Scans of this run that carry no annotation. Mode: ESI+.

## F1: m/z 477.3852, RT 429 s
468.8458 <100>; 469.3461 <70>; 471.3231 <46>; 469.8507 <19>; 133.0852 <16>; 471.8229 <15>; 373.2172 <11>; 102.0668 <10>; 362.7277 <8>; 221.1382 <6>; 371.7879 <6>; 370.7426 <5>; 429.2977 <5>; 371.2378 <5>; 472.3228 <5>; 329.3025 <5>; 460.3328 <5>; 470.3485 <5>; 470.8568 <5>; 177.1098 <4>; 469.0749 <4>; 374.2731 <4>; 317.7094 <4>; 350.2811 <4>; 429.8141 <4>; 446.8544 <4>; 474.3271 <4>; 150.1018 <3>; 210.1146 <3>

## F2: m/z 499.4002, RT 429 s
490.8589 <100>; 491.3574 <79>; 133.0823 <23>; 493.3387 <23>; 497.3590 <21>; 491.8597 <17>; 497.3937 <15>; 493.8425 <13>; 479.4008 <12>; 496.4070 <12>; 450.8216 <11>; 359.2487 <10>; 448.8351 <10>; 482.3437 <9>; 497.8670 <9>; 384.2347 <9>; 276.1641 <8>; 286.2117 <8>; 448.3308 <8>; 462.3304 <8>; 264.1973 <8>; 285.2776 <8>; 439.2112 <8>; 102.0690 <8>; 177.0923 <8>; 298.1677 <8>; 252.1642 <7>; 299.1701 <7>; 311.1446 <7>; 421.1894 <7>; 463.3826 <7>; 497.3127 <7>; 99.0544 <7>; 384.7449 <7>; 445.2840 <7>; 453.2923 <7>

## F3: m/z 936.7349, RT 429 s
919.6741 <100>; 133.0871 <69>; 840.5710 <63>; 839.5812 <60>; 920.6609 <57>; 311.2931 <42>; 105.0734 <35>; 217.1437 <35>; 405.2376 <35>; 512.0199 <35>; 255.0422 <34>; 822.7410 <34>; 918.5797 <34>; 111.1190 <32>; 134.0874 <31>; 155.1813 <31>; 676.1012 <31>; 899.1005 <31>; 142.9356 <29>; 429.2825 <29>; 507.1683 <29>; 606.3443 <29>; 694.7192 <29>; 836.6076 <29>; 914.4747 <29>; 929.5852 <29>; 934.5199 <29>; 330.3106 <28>; 427.2048 <28>; 837.6276 <25>; 853.4647 <25>; 329.3078 <23>; 921.6511 <22>

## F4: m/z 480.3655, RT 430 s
471.3227 <100>; 469.3450 <86>; 468.8453 <76>; 471.8233 <65>; 477.3571 <64>; 469.8453 <50>; 477.8604 <40>; 472.3263 <27>; 373.2182 <25>; 133.0866 <22>; 370.7386 <22>; 221.1356 <17>; 478.3612 <17>; 460.3367 <15>; 285.2792 <14>; 373.7129 <13>; 478.8623 <13>; 177.1111 <12>; 243.1534 <12>; 254.1491 <11>; 362.7241 <10>; 470.3533 <9>; 286.2816 <9>; 457.1748 <9>; 306.2647 <8>; 210.1151 <8>; 363.2580 <8>; 371.2350 <8>; 276.1605 <8>; 472.8113 <8>

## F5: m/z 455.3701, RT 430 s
446.8318 <100>; 447.3351 <43>; 449.3113 <41>; 449.8131 <24>; 447.8329 <10>; 177.1143 <10>; 348.7247 <9>; 340.2095 <6>; 306.2484 <5>; 133.0855 <5>; 221.1334 <5>; 419.2232 <5>; 450.3150 <5>; 329.3019 <4>; 134.0896 <4>; 287.1844 <4>; 289.1624 <4>; 210.1116 <3>; 255.1468 <3>; 339.7262 <3>; 117.0892 <3>; 222.1378 <3>; 351.1969 <3>; 232.1424 <3>; 413.2686 <3>; 429.0845 <3>; 437.2325 <3>

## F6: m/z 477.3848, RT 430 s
468.8440 <100>; 471.3220 <72>; 469.3445 <66>; 370.7368 <29>; 471.8235 <25>; 276.1552 <20>; 460.3278 <19>; 362.2254 <17>; 470.3457 <16>; 243.1572 <12>; 469.9077 <12>; 421.1934 <12>; 457.1729 <12>; 133.0905 <11>; 472.3316 <11>; 265.1691 <11>; 436.2845 <11>; 222.1378 <10>; 194.0974 <10>; 199.1264 <10>; 101.0589 <10>; 124.0825 <10>; 210.1181 <10>; 221.1403 <10>; 348.2179 <10>; 374.2682 <10>; 469.8509 <10>; 121.1063 <9>; 298.1700 <9>; 371.0902 <9>; 455.7701 <9>; 102.0687 <9>; 254.1348 <9>; 297.2061 <9>; 371.7383 <9>; 470.5416 <9>

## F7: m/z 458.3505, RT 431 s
449.3105 <100>; 449.8101 <45>; 446.8306 <39>; 447.3319 <39>; 455.8458 <19>; 456.3446 <19>; 133.0862 <17>; 455.3406 <15>; 221.1387 <15>; 447.8403 <15>; 448.3357 <13>; 333.1898 <12>; 340.2079 <12>; 199.1212 <11>; 177.1096 <11>; 285.2738 <11>; 340.7115 <11>; 450.3175 <10>; 377.2144 <10>; 348.7257 <10>; 362.2246 <9>; 456.8434 <9>; 329.2992 <9>; 232.1293 <9>; 351.1980 <9>; 391.1943 <8>; 131.0679 <7>; 296.1959 <7>; 210.1145 <6>

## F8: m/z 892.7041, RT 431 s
876.6385 <100>; 875.6318 <81>; 133.0845 <67>; 177.1134 <60>; 311.2909 <55>; 373.3377 <55>; 427.2059 <55>; 109.0662 <47>; 837.6970 <41>; 536.7526 <40>; 651.8033 <40>; 117.0902 <38>; 161.0962 <38>; 573.3625 <38>; 591.3586 <38>; 752.4821 <38>; 801.6795 <38>; 172.1427 <36>; 758.0168 <36>; 881.0441 <36>; 890.5599 <36>; 322.1642 <34>; 359.2218 <34>; 437.2273 <34>; 582.1027 <34>; 890.5100 <34>; 159.0763 <33>; 175.0960 <33>; 412.0584 <33>; 530.8043 <33>; 744.4538 <33>; 876.8886 <33>; 428.2010 <31>; 885.5638 <31>; 525.2850 <24>

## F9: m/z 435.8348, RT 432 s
427.2953 <100>; 424.8169 <64>; 427.7978 <54>; 329.1872 <31>; 433.8365 <24>; 318.1941 <23>; 425.3191 <22>; 285.2770 <19>; 199.1235 <19>; 329.6876 <18>; 428.7950 <14>; 425.8116 <13>; 433.3349 <13>; 416.8035 <12>; 133.0871 <11>; 155.0969 <11>; 252.1733 <11>; 417.3321 <11>; 210.1181 <10>; 221.1339 <9>; 232.1288 <9>; 189.0424 <9>; 330.7386 <9>; 197.2231 <8>; 340.2117 <8>; 416.3028 <8>; 158.9835 <8>; 177.1142 <8>; 186.1179 <8>; 326.7065 <8>; 327.2198 <8>; 434.2537 <8>; 124.0824 <8>; 428.2974 <8>

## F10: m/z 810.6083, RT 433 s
806.6098 <100>; 807.6085 <42>; 283.2602 <33>; 337.1021 <30>; 779.4983 <29>; 347.1944 <26>; 178.1123 <25>; 223.1403 <25>; 264.0548 <24>; 312.2885 <24>; 437.2357 <24>; 808.0358 <24>; 808.5261 <24>; 808.5788 <23>; 265.1641 <22>; 199.0926 <20>; 488.0844 <20>; 797.9124 <20>; 131.9478 <19>; 133.0945 <19>; 269.1905 <19>; 293.0649 <19>; 377.2315 <19>; 389.2735 <18>; 589.4215 <18>; 651.0117 <18>; 135.0905 <17>; 311.2917 <17>; 790.6094 <17>; 798.0359 <17>; 349.1817 <16>; 177.1108 <15>; 808.3884 <15>; 809.0032 <14>; 623.4288 <12>

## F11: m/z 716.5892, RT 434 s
699.5203 <100>; 231.1937 <99>; 173.1555 <88>; 115.1096 <40>; 311.2907 <29>; 700.5252 <29>; 133.0836 <26>; 289.2354 <26>; 189.1452 <26>; 329.3027 <26>; 197.2258 <24>; 284.2603 <24>; 405.3287 <24>; 707.9597 <23>; 232.1974 <22>; 347.2758 <20>; 233.1732 <18>; 111.0391 <17>; 296.1819 <17>; 700.6573 <17>; 232.1358 <16>; 393.2129 <16>; 101.0968 <16>; 485.3034 <16>; 266.1101 <15>; 357.1972 <15>; 701.5334 <15>; 115.0745 <14>; 117.0857 <14>; 160.1462 <14>; 286.2751 <14>; 291.2182 <14>; 327.2045 <14>; 711.4506 <14>; 713.5181 <14>; 174.1625 <14>

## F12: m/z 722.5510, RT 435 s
718.5576 <100>; 719.5642 <33>; 719.9600 <31>; 711.4576 <28>; 311.2910 <28>; 312.3031 <28>; 294.9926 <25>; 309.1626 <24>; 720.5676 <24>; 720.9768 <24>; 283.2577 <24>; 155.1013 <21>; 349.2537 <21>; 669.3969 <21>; 198.2324 <20>; 249.2019 <20>; 647.0715 <20>; 708.4419 <20>; 337.0965 <20>; 719.4862 <20>; 107.9665 <19>; 237.1181 <19>; 305.1639 <19>; 393.2654 <19>; 712.9736 <19>; 718.4946 <19>; 111.0455 <18>; 233.1913 <18>; 284.2656 <18>; 355.2726 <18>; 428.8251 <18>; 244.1714 <17>; 307.2603 <17>; 327.1941 <17>; 393.2102 <17>; 443.3894 <17>

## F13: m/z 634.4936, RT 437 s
311.2972 <100>; 631.4037 <67>; 283.2622 <58>; 312.2964 <39>; 630.9033 <38>; 272.1443 <35>; 177.1143 <33>; 199.1320 <31>; 402.2184 <31>; 441.2945 <31>; 632.4067 <31>; 271.1776 <30>; 283.1254 <30>; 349.1858 <30>; 632.8683 <30>; 265.1689 <29>; 459.2871 <29>; 499.8116 <28>; 623.9075 <28>; 222.8021 <27>; 252.0662 <27>; 267.2630 <27>; 284.2686 <27>; 325.9366 <27>; 353.2183 <27>; 518.3417 <27>; 124.1179 <26>; 164.9956 <26>; 379.2889 <26>; 393.2497 <26>; 627.7322 <26>; 288.2973 <25>; 291.1874 <25>; 314.7423 <25>; 394.7493 <25>; 403.9268 <25>

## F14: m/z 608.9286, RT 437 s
283.2641 <100>; 606.9167 <64>; 606.4137 <50>; 607.4209 <23>; 284.2646 <19>; 600.3795 <15>; 337.0992 <11>; 598.4078 <11>; 597.8929 <10>; 569.3093 <9>; 373.3226 <9>; 221.1403 <8>; 137.0666 <8>; 291.7271 <8>; 265.1628 <7>; 604.6951 <7>; 605.3994 <7>; 122.0687 <7>; 329.3076 <7>; 102.0667 <6>; 335.8893 <6>; 452.1949 <6>; 601.3732 <6>; 563.6074 <6>; 598.0012 <6>; 598.9355 <6>; 111.0393 <6>; 307.1663 <6>; 526.5533 <6>; 97.1012 <6>

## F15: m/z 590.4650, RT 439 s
283.2644 <100>; 311.2944 <46>; 284.2647 <41>; 449.2453 <23>; 586.8723 <23>; 570.4427 <22>; 587.8758 <21>; 578.8609 <20>; 265.1608 <19>; 587.3789 <18>; 285.1594 <17>; 415.2690 <17>; 95.0840 <16>; 328.1007 <16>; 237.1455 <15>; 240.2478 <15>; 587.4842 <15>; 174.0784 <14>; 585.0275 <14>; 588.4348 <14>; 250.0970 <14>; 318.1798 <14>; 405.0060 <14>; 541.2852 <14>; 274.1418 <13>; 331.1363 <13>; 351.7361 <13>; 419.2489 <13>; 487.2852 <13>; 567.1998 <13>; 117.0709 <12>; 133.0873 <12>; 219.1166 <12>; 221.1313 <12>; 588.4854 <12>

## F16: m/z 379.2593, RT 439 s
250.0863 <100>; 232.0755 <21>; 251.0875 <16>; 233.0750 <8>; 203.0733 <7>; 204.0801 <6>; 205.0842 <3>; 105.0304 <3>; 104.0466 <3>; 178.0781 <3>; 274.8302 <2>; 361.2859 <2>; 268.0970 <2>; 276.1502 <2>; 114.8380 <2>; 141.1181 <2>; 293.2433 <2>; 362.2058 <2>; 163.9145 <2>; 176.0619 <2>; 206.0705 <2>; 110.0046 <2>; 207.0880 <2>; 268.1411 <2>

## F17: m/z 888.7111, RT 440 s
157.1217 <100>; 369.3021 <83>; 347.3182 <55>; 311.2964 <47>; 885.0731 <44>; 886.0486 <33>; 444.3033 <32>; 471.2285 <30>; 871.6104 <28>; 404.2701 <27>; 283.2645 <26>; 884.6533 <26>; 885.5867 <26>; 886.6264 <25>; 305.1622 <24>; 706.8259 <24>; 877.5865 <24>; 215.1624 <23>; 309.2707 <23>; 440.9183 <23>; 99.0800 <22>; 284.2604 <21>; 364.3326 <21>; 763.5553 <21>; 863.0240 <21>; 874.4763 <21>; 263.0284 <20>; 352.3068 <20>; 388.2464 <20>; 427.2522 <20>; 842.2604 <20>; 872.6375 <20>; 877.7129 <20>; 344.2371 <19>; 403.2668 <19>; 486.5043 <19>

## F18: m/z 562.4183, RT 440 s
283.2638 <100>; 553.8761 <27>; 554.3798 <23>; 284.2661 <23>; 556.8434 <17>; 554.8869 <10>; 556.3455 <9>; 557.3502 <8>; 133.0873 <8>; 233.1762 <6>; 555.3894 <6>; 555.8826 <6>; 318.6769 <5>; 437.2819 <5>; 169.1277 <5>; 337.7065 <5>; 560.7745 <5>; 560.8546 <5>; 326.7269 <5>; 435.3076 <5>; 99.0437 <5>; 177.1083 <5>; 281.2786 <5>; 345.2416 <5>; 111.0435 <4>; 369.2276 <4>; 554.6473 <4>; 559.8239 <4>

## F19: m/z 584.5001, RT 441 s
567.4457 <100>; 283.2619 <77>; 568.4500 <31>; 329.3081 <30>; 133.0863 <24>; 265.1685 <20>; 221.1331 <18>; 569.4589 <18>; 311.2978 <15>; 575.8788 <15>; 284.2664 <14>; 177.1125 <13>; 117.0887 <13>; 309.1891 <11>; 412.8099 <9>; 215.1356 <9>; 316.7314 <9>; 318.2476 <9>; 263.1461 <8>; 371.7916 <8>; 372.2495 <8>; 124.0869 <8>; 125.1389 <8>; 325.7609 <8>; 197.1451 <8>; 333.1985 <8>; 146.0904 <7>; 239.1493 <7>; 285.2766 <7>; 327.2032 <7>; 331.7267 <7>; 479.4051 <7>; 523.4195 <7>; 223.1554 <7>; 268.2684 <7>; 340.6834 <7>

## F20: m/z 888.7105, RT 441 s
157.1216 <100>; 215.1640 <60>; 311.2942 <60>; 871.6307 <52>; 369.3016 <41>; 885.0439 <41>; 216.1692 <39>; 873.6440 <36>; 99.0860 <34>; 607.3236 <33>; 851.5740 <33>; 885.0884 <33>; 109.0642 <31>; 559.7863 <30>; 117.0904 <29>; 151.0972 <29>; 370.2865 <29>; 291.2146 <27>; 883.7322 <27>; 886.6113 <27>; 125.0589 <25>; 134.0919 <25>; 233.1761 <25>; 273.2037 <25>; 382.2453 <25>; 159.1374 <24>; 289.3043 <24>; 310.2894 <24>; 420.4594 <24>; 444.3237 <24>; 686.0942 <24>; 866.9623 <24>; 877.5903 <24>; 158.1225 <23>; 175.1321 <23>; 274.2014 <23>

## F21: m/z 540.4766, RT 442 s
523.4186 <100>; 283.2633 <91>; 524.4274 <37>; 327.1992 <24>; 284.2658 <20>; 133.0858 <17>; 177.1125 <12>; 329.3078 <12>; 241.2538 <11>; 285.2776 <9>; 221.1385 <8>; 239.2401 <7>; 525.4313 <7>; 532.3581 <7>; 239.1422 <6>; 531.8571 <6>; 129.0546 <5>; 99.0465 <5>; 219.1171 <5>; 265.1594 <5>; 328.2061 <5>; 435.3719 <5>; 309.1874 <5>; 127.1487 <4>; 230.1178 <4>; 330.3006 <4>; 381.2511 <4>; 313.2243 <4>; 405.2429 <4>; 293.1656 <4>; 479.4109 <4>; 440.8482 <3>; 534.3391 <3>; 117.0972 <3>; 274.1425 <3>; 287.1577 <3>

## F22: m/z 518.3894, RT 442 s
283.2632 <100>; 284.2662 <62>; 509.8451 <54>; 512.3234 <54>; 512.8233 <21>; 510.3476 <20>; 510.8502 <14>; 513.3354 <9>; 239.1505 <8>; 159.9831 <7>; 312.7706 <6>; 374.1878 <6>; 177.0951 <6>; 285.2720 <6>; 349.2727 <6>; 511.8604 <6>; 133.0868 <5>; 160.9855 <5>; 169.1977 <5>; 177.1667 <5>; 389.7686 <5>; 511.3424 <5>; 512.6907 <5>; 279.1555 <5>; 379.3010 <5>; 487.3213 <5>

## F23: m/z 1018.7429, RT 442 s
283.2627 <100>; 284.2666 <18>; 133.0878 <9>; 553.7865 <8>; 377.1434 <7>; 1001.7154 <7>; 1001.6476 <6>; 267.0034 <6>; 173.1383 <6>; 888.9594 <6>; 168.1004 <5>; 941.7791 <5>; 1002.6772 <5>; 162.0088 <5>; 285.2719 <5>; 395.0421 <5>; 442.1432 <5>; 520.3177 <5>; 647.7046 <5>; 714.6211 <5>; 111.0457 <5>; 920.5576 <5>; 1016.1770 <5>; 260.9276 <4>; 331.1877 <4>; 498.1645 <4>; 654.0957 <4>; 675.4606 <4>; 875.5190 <4>; 934.0281 <4>; 958.4969 <4>; 1003.6523 <3>

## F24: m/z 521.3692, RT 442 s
283.2627 <100>; 512.3275 <29>; 518.3615 <28>; 519.3624 <26>; 518.8608 <21>; 284.2667 <20>; 509.8498 <20>; 512.8303 <17>; 510.3448 <14>; 133.0860 <14>; 513.3161 <8>; 511.3551 <7>; 239.2336 <6>; 175.1007 <6>; 283.2127 <4>; 372.2405 <4>; 512.1236 <4>; 250.1541 <4>; 514.9891 <4>; 518.9717 <4>; 177.1073 <4>; 285.2703 <4>; 369.7782 <4>; 393.7527 <4>; 510.9410 <4>

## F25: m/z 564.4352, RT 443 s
283.2634 <100>; 284.2672 <16>; 555.8889 <15>; 556.3938 <12>; 133.0853 <11>; 267.2793 <7>; 285.2745 <7>; 101.0569 <6>; 433.7054 <6>; 233.1756 <6>; 325.8685 <6>; 465.1687 <6>; 536.2327 <6>; 542.3965 <6>; 556.8822 <6>; 558.8662 <6>; 107.9665 <6>; 117.0867 <6>; 159.1015 <6>; 175.1584 <6>; 262.1909 <6>; 561.0145 <6>; 113.1294 <5>; 283.2258 <5>; 310.2762 <5>; 108.0843 <5>; 145.9030 <5>; 243.9230 <5>; 291.2075 <5>; 525.2903 <5>; 558.3630 <5>; 97.0620 <5>; 146.1096 <5>

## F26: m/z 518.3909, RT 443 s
283.2619 <100>; 509.8457 <35>; 511.8634 <15>; 510.3467 <15>; 177.0889 <14>; 510.8354 <14>; 284.2672 <11>; 453.9469 <11>; 314.1430 <10>; 261.1393 <10>; 230.1502 <9>; 497.3966 <9>; 515.4263 <9>; 375.8276 <9>; 515.2664 <9>; 121.0998 <8>; 379.2773 <8>; 444.9650 <8>; 512.3301 <8>; 95.0841 <8>; 123.1166 <8>; 137.0619 <8>; 307.1837 <8>; 371.2933 <8>; 390.7776 <8>; 435.3571 <8>; 476.2020 <8>; 500.3674 <8>; 501.2528 <8>; 506.3266 <8>; 512.8245 <7>; 515.3743 <6>; 516.2626 <6>

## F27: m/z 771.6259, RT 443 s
173.1534 <100>; 231.1949 <52>; 115.1103 <20>; 117.0891 <20>; 175.1324 <17>; 174.1564 <15>; 405.3226 <12>; 159.1345 <12>; 291.2220 <11>; 349.2529 <10>; 347.2782 <10>; 289.2355 <10>; 311.2943 <9>; 116.1135 <8>; 189.1476 <7>; 311.1865 <7>; 232.2057 <6>; 541.3911 <6>; 242.1316 <6>; 373.9798 <6>; 404.9104 <6>; 118.0929 <5>; 408.3020 <5>; 765.6782 <5>; 295.2581 <5>; 341.0063 <5>; 381.2158 <5>; 427.2333 <5>; 466.3401 <5>; 550.2405 <5>; 734.4366 <5>; 348.2847 <5>; 525.3587 <5>; 681.4723 <5>; 766.9825 <5>; 770.0470 <5>

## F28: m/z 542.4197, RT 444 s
283.2633 <100>; 533.8721 <26>; 284.2662 <25>; 536.3544 <13>; 133.0838 <12>; 534.3787 <10>; 540.4428 <7>; 377.2139 <4>; 421.2481 <4>; 276.1620 <4>; 290.2007 <4>; 417.3216 <4>; 507.9961 <4>; 524.4290 <4>; 324.2086 <4>; 534.0245 <4>; 155.0993 <3>; 273.1091 <3>; 535.3872 <3>; 210.9018 <3>; 270.1013 <3>; 414.7708 <3>; 535.9789 <3>; 536.3011 <3>; 540.3948 <3>

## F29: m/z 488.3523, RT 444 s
391.3415 <100>; 392.3430 <34>; 195.1218 <26>; 285.2825 <8>; 133.0921 <7>; 276.1700 <7>; 485.3652 <6>; 452.3001 <6>; 123.1120 <6>; 284.2603 <6>; 338.1008 <6>; 408.3536 <6>; 417.2038 <6>; 475.3039 <6>; 127.1439 <5>; 132.1100 <5>; 217.9557 <5>; 233.1699 <5>; 275.0544 <5>; 388.9715 <5>; 451.2775 <5>; 485.7679 <5>; 177.1107 <5>; 223.1759 <5>; 229.1135 <5>; 233.9599 <5>; 427.3151 <5>; 485.2728 <5>; 198.2211 <5>; 285.1964 <5>; 405.3421 <5>; 409.3669 <5>; 283.2650 <4>; 449.7914 <4>

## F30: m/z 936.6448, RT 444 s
284.2648 <100>; 933.6434 <82>; 515.2587 <78>; 283.2641 <53>; 932.6430 <53>; 311.2913 <51>; 934.6276 <38>; 133.0876 <37>; 569.3278 <36>; 887.4229 <32>; 184.8939 <30>; 475.2042 <30>; 312.2919 <29>; 395.7608 <29>; 501.1277 <29>; 618.3672 <29>; 341.2226 <28>; 360.2436 <28>; 689.7122 <28>; 881.7109 <28>; 934.8405 <28>; 575.1204 <26>; 578.3815 <26>; 679.3514 <26>; 930.1105 <26>; 325.7712 <25>; 592.2823 <25>; 934.2449 <25>; 369.2963 <24>; 413.3214 <24>; 680.3381 <22>; 285.2656 <21>; 594.5063 <18>

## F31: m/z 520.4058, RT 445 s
283.2627 <100>; 511.8634 <47>; 514.8395 <25>; 284.2671 <24>; 512.3629 <18>; 514.3429 <17>; 512.8698 <15>; 517.2684 <7>; 515.3414 <6>; 518.3699 <6>; 95.0848 <5>; 377.2044 <5>; 282.3496 <4>; 498.4564 <4>; 102.0687 <4>; 470.8197 <4>; 108.1028 <4>; 199.0309 <4>; 302.6979 <4>; 437.3104 <4>; 513.8608 <4>; 174.0784 <4>; 392.7540 <4>; 452.5327 <4>; 512.0596 <4>; 518.6581 <4>; 518.8643 <4>; 133.0829 <3>; 241.1393 <3>; 349.7627 <3>; 422.2464 <3>; 518.2893 <3>

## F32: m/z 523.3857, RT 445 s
283.2611 <100>; 520.8770 <35>; 284.2655 <35>; 514.3416 <26>; 512.3632 <14>; 514.8409 <13>; 521.8823 <11>; 511.8731 <10>; 520.3782 <9>; 515.3345 <9>; 521.3814 <8>; 385.2202 <7>; 447.2587 <6>; 512.8715 <5>; 144.0738 <4>; 178.1123 <4>; 265.1673 <4>; 284.3040 <4>; 442.7906 <4>; 196.0883 <4>; 443.2592 <4>; 243.1130 <4>; 357.2800 <4>; 207.0162 <4>; 222.1444 <4>; 351.7361 <4>; 454.2388 <4>; 195.1179 <3>; 276.1667 <3>; 285.2602 <3>; 333.1981 <3>; 512.4601 <3>

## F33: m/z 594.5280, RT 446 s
145.1219 <100>; 309.2794 <23>; 289.2380 <22>; 217.1780 <19>; 577.4645 <16>; 146.1253 <13>; 310.2899 <8>; 290.2379 <7>; 361.2861 <7>; 218.1774 <6>; 151.0921 <6>; 320.2182 <5>; 295.6826 <5>; 177.1131 <5>; 433.3481 <4>; 592.0695 <4>; 448.8144 <4>; 505.8655 <4>; 529.0330 <4>; 585.9031 <4>; 591.9327 <4>; 199.1320 <4>; 465.3698 <4>; 578.4689 <4>; 589.8998 <4>; 109.1026 <4>; 252.0818 <4>; 434.3387 <4>; 448.3049 <4>; 510.1314 <4>; 588.8963 <4>; 107.0882 <4>; 125.0965 <4>; 270.8435 <4>; 298.1664 <4>; 379.2615 <4>

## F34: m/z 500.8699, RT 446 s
283.2629 <100>; 489.8468 <44>; 492.3241 <43>; 498.3683 <42>; 498.8659 <33>; 490.3472 <25>; 492.8339 <20>; 284.2642 <19>; 177.0959 <9>; 493.3315 <9>; 490.8564 <8>; 499.3666 <7>; 133.0869 <6>; 190.1237 <6>; 111.0727 <5>; 131.0882 <5>; 221.1507 <5>; 395.7727 <5>; 117.0902 <4>; 174.0759 <4>; 193.1290 <4>; 468.3296 <4>; 481.8410 <4>; 95.0820 <4>; 149.1046 <4>; 243.1443 <4>; 262.1295 <4>; 371.2432 <4>; 397.3168 <4>; 276.1570 <4>; 451.3113 <4>

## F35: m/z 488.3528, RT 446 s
391.3418 <100>; 392.3444 <44>; 283.2632 <25>; 393.3547 <15>; 177.1096 <15>; 195.1212 <14>; 285.2736 <14>; 284.2635 <10>; 359.2104 <9>; 463.7714 <8>; 165.1309 <8>; 178.0884 <8>; 408.3601 <8>; 409.3774 <8>; 99.1176 <7>; 196.1273 <7>; 330.1783 <7>; 151.9389 <7>; 152.9958 <7>; 207.7865 <7>; 221.1402 <7>; 323.2678 <7>; 485.8109 <7>; 133.0853 <5>

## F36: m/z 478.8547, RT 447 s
283.2625 <100>; 470.8164 <46>; 470.3135 <40>; 284.2644 <38>; 468.3440 <16>; 476.3506 <15>; 467.8380 <14>; 469.3380 <13>; 239.2331 <12>; 348.7188 <10>; 285.2703 <9>; 109.1027 <7>; 276.1470 <6>; 332.0923 <6>; 467.9642 <6>; 464.3627 <6>; 133.0876 <6>; 215.9878 <6>; 397.3566 <6>; 453.8747 <6>; 468.5665 <6>; 142.9426 <6>; 211.1214 <6>; 431.8936 <6>; 467.7793 <6>; 199.1207 <5>; 221.1314 <5>; 362.1709 <5>; 375.2574 <5>; 468.8255 <5>

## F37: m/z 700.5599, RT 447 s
311.2956 <100>; 231.1898 <91>; 173.1543 <54>; 116.1178 <48>; 193.1236 <48>; 667.4178 <48>; 199.1179 <46>; 206.1448 <46>; 696.8635 <46>; 145.0684 <44>; 244.1714 <44>; 681.4521 <43>; 689.4473 <43>; 188.1115 <41>; 195.1180 <41>; 258.8535 <41>; 286.6825 <41>; 343.1463 <41>; 365.1281 <41>; 372.2093 <41>; 559.2874 <41>; 488.8272 <39>; 506.7650 <39>; 583.4084 <39>; 133.0831 <37>; 283.1789 <37>; 461.2704 <37>; 689.9745 <37>; 174.1555 <35>; 221.1462 <35>; 289.2263 <35>; 453.3116 <35>; 584.9462 <35>; 684.0695 <35>; 115.1099 <33>; 157.1221 <31>

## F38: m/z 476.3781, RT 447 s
283.2633 <100>; 284.2626 <34>; 470.3139 <21>; 467.8405 <18>; 470.8214 <11>; 239.2349 <10>; 415.2814 <10>; 468.3349 <9>; 295.7033 <8>; 470.9202 <8>; 471.3257 <8>; 95.0852 <8>; 468.7817 <8>; 285.2668 <8>; 327.2480 <8>; 351.2070 <8>; 166.0853 <7>; 441.3069 <7>; 277.0894 <7>; 313.0620 <7>; 363.2841 <7>; 109.0994 <7>; 178.9997 <7>; 251.0791 <7>; 254.1474 <7>; 274.0498 <7>; 298.1768 <7>; 470.5698 <7>; 351.6969 <6>; 133.0880 <5>; 434.0350 <5>

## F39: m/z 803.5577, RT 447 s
797.0318 <100>; 801.5762 <96>; 799.5671 <76>; 311.1127 <68>; 311.2944 <66>; 358.2504 <66>; 547.2742 <66>; 778.0949 <62>; 800.5767 <60>; 109.0268 <54>; 623.1030 <52>; 331.9257 <50>; 797.5219 <50>; 155.0697 <46>; 365.1385 <46>; 800.8919 <46>; 177.1161 <44>; 213.1194 <44>; 497.6670 <44>; 98.0851 <42>; 142.9379 <42>; 194.1888 <42>; 284.2694 <42>; 735.3849 <42>; 771.3989 <42>; 129.0860 <40>; 367.1787 <40>; 524.2700 <40>; 797.1323 <40>; 142.1640 <38>; 431.2823 <38>; 622.5424 <38>; 753.4971 <38>; 763.4378 <38>; 799.4860 <38>; 283.2608 <32>

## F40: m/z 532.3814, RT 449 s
435.3684 <100>; 452.3940 <58>; 309.2750 <53>; 436.3691 <43>; 239.1461 <28>; 310.2803 <19>; 453.3989 <18>; 133.0844 <10>; 530.3687 <9>; 457.3503 <9>; 285.2000 <8>; 391.2416 <8>; 456.7724 <8>; 177.1151 <7>; 297.1548 <7>; 259.0807 <7>; 208.0963 <7>; 229.1379 <7>; 402.7849 <7>; 459.2957 <7>; 263.1963 <7>; 283.8887 <7>; 406.7648 <7>; 415.2573 <7>; 438.3749 <7>; 446.7912 <7>; 149.1363 <6>; 161.1342 <6>; 218.1056 <6>; 338.2035 <6>; 265.2517 <6>; 285.1597 <6>; 346.1212 <6>; 362.2430 <6>; 432.0714 <6>; 437.3746 <6>

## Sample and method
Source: Homo sapiens
Acquired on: maXis
Sample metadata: material: skin swab
Title: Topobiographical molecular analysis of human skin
